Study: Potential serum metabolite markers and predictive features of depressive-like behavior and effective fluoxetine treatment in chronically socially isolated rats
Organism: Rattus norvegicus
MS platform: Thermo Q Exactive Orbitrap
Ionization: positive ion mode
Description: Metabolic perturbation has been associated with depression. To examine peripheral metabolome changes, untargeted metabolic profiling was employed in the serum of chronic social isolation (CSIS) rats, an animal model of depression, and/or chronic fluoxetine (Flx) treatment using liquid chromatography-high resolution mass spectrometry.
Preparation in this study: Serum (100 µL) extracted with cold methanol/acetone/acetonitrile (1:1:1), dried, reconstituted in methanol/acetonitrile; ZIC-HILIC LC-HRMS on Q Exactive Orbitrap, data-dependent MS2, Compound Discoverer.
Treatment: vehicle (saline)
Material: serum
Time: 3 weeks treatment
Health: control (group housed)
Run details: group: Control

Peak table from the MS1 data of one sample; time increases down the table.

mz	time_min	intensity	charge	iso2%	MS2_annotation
83.0602	0.11	5.1e7	-	-
84.0635	0.29	2.4e6	-	-
429.3718	0.87	2.8e7	1	5	C29H49O2+
369.3505	0.93	2.7e7	1	-	C27H45+
338.3406	0.93	1.2e7	-	-	C22H44NO+
226.1795	0.93	6.0e6	-	-	C13H24NO2+
228.1952	0.93	5.9e6	1	-	C13H26NO2+
301.2152	0.93	3.7e6	-	-
244.1899	0.93	3.6e6	-	-	C13H26NO3+
367.3349	0.93	3.3e6	-	-
445.3664	0.93	3.2e6	1	-	C29H49O3+
303.2308	0.93	3.0e6	-	-
209.1530	0.93	2.7e6	-	-
118.0648	0.93	2.6e6	-	-
447.3823	0.93	2.4e6	1	-	C29H51O3+
671.5738	0.93	2.0e6	1	-
237.1049	0.98	3.2e6	-	-
83.0602	1.04	1.4e8	1	-
81.0447	1.04	6.7e6	-	-
195.1223	1.04	4.4e6	-	-
251.0841	1.04	3.0e6	-	-	C12H15N2O2S+
114.0911	1.04	1.9e6	-	-	C6H12NO+
210.1482	1.09	3.4e6	-	-	C12H20NO2+
240.0780	1.15	4.0e7	1	33
254.0936	1.15	3.2e7	1	32
223.0515	1.15	1.4e7	1	30
205.0411	1.15	1.2e7	-	-	C12H10ClO+
152.1067	1.15	5.8e6	-	-	C9H14NO+
177.0462	1.15	5.7e6	-	-	C11H10Cl+
207.0381	1.15	3.6e6	1	-
179.0432	1.15	1.8e6	1	24
202.0858	1.32	1.1e7	1	-
146.0597	1.32	2.9e6	-	-
251.0842	1.32	2.4e6	-	-
240.0779	1.38	1.5e8	1	32
223.0514	1.38	1.5e7	1	31
205.0409	1.38	6.6e6	-	-	C12H10ClO+
177.0460	1.38	5.3e6	1	30	C11H10Cl+
163.0304	1.38	2.1e6	-	-
207.0379	1.38	2.1e6	1	-
210.1118	1.38	2.1e6	-	-	C11H16NO3+
238.0623	1.38	2.0e6	1	49	C12H13ClNO2+
142.0773	1.38	1.9e6	-	-
179.0253	1.38	1.8e6	1	31
195.1223	1.43	3.5e6	-	-
265.0633	1.49	7.2e6	-	-	C12H13N2O3S+
144.9818	1.49	2.0e6	1	45
118.0649	1.54	2.5e7	-	-
249.0685	1.54	7.5e6	-	-
162.0546	1.54	5.4e6	-	-
146.0597	1.54	4.9e6	1	-
202.0858	1.54	2.8e6	-	-
158.0808	1.54	2.3e6	-	-
174.0546	1.54	2.1e6	-	-
60.0445	1.54	1.8e6	-	-
186.1120	1.54	1.8e6	-	-
123.0550	1.59	3.8e7	1	-	Nicotinamide, C6H6N2O [M+H]+
426.3202	1.59	7.4e6	-	-
208.1327	1.59	3.0e6	-	-	C12H18NO2+
251.0841	1.59	2.7e6	-	-
206.1382	1.59	1.8e6	-	-
83.0603	1.65	6.6e7	-	-
331.0406	1.65	4.0e6	-	-
83.0602	1.76	7.8e7	-	-
220.1175	1.76	1.7e7	1	-	pantothenic acid, C9H17NO5 [M+H]+
153.0654	1.76	1.0e7	-	-
177.0653	1.76	4.6e6	-	-
386.1354	1.82	2.0e7	1	29
154.0496	1.82	9.5e6	1	-	C7H8NO3+
154.0689	1.82	3.7e6	-	-
178.0688	1.82	2.2e6	-	-
83.0602	1.98	9.2e7	1	-
81.0446	1.98	6.5e6	-	-
162.0546	1.98	2.9e6	-	-
100.0755	1.98	2.2e6	-	-
144.9818	1.98	2.1e6	-	-
649.4743	2.03	8.8e6	1	11
185.1281	2.03	7.9e6	1	-	C9H17N2O2+
224.0718	2.03	3.8e6	1	33
225.0811	2.03	2.2e6	-	-
126.0911	2.03	2.0e6	-	-	C7H12NO+
408.2036	2.03	1.7e6	1	29
224.0833	2.09	5.4e8	1	32	C12H15ClNO+
207.0568	2.09	1.4e8	1	32	C12H12ClO+
166.0415	2.09	5.5e7	1	33	C9H9ClN+
179.0618	2.09	3.5e7	1	33	C11H12Cl+
206.0727	2.09	7.6e6	1	31
189.0462	2.09	4.1e6	1	27	C12H10Cl+
165.0098	2.09	3.3e6	1	31
165.0462	2.09	2.3e6	-	-
128.0617	2.09	1.7e6	1	-
125.0150	2.14	5.7e7	1	31	C7H6Cl+
163.0306	2.14	4.5e6	1	34	C10H8Cl+
151.0612	2.14	2.3e6	1	-
224.0924	2.19	2.6e6	-	-
254.0935	2.24	1.4e7	1	31	C13H17ClNO2+
83.0602	2.30	9.2e7	-	-
95.0602	2.30	3.0e6	-	-
81.0447	2.35	5.6e6	-	-
267.1156	2.41	6.4e6	1	4
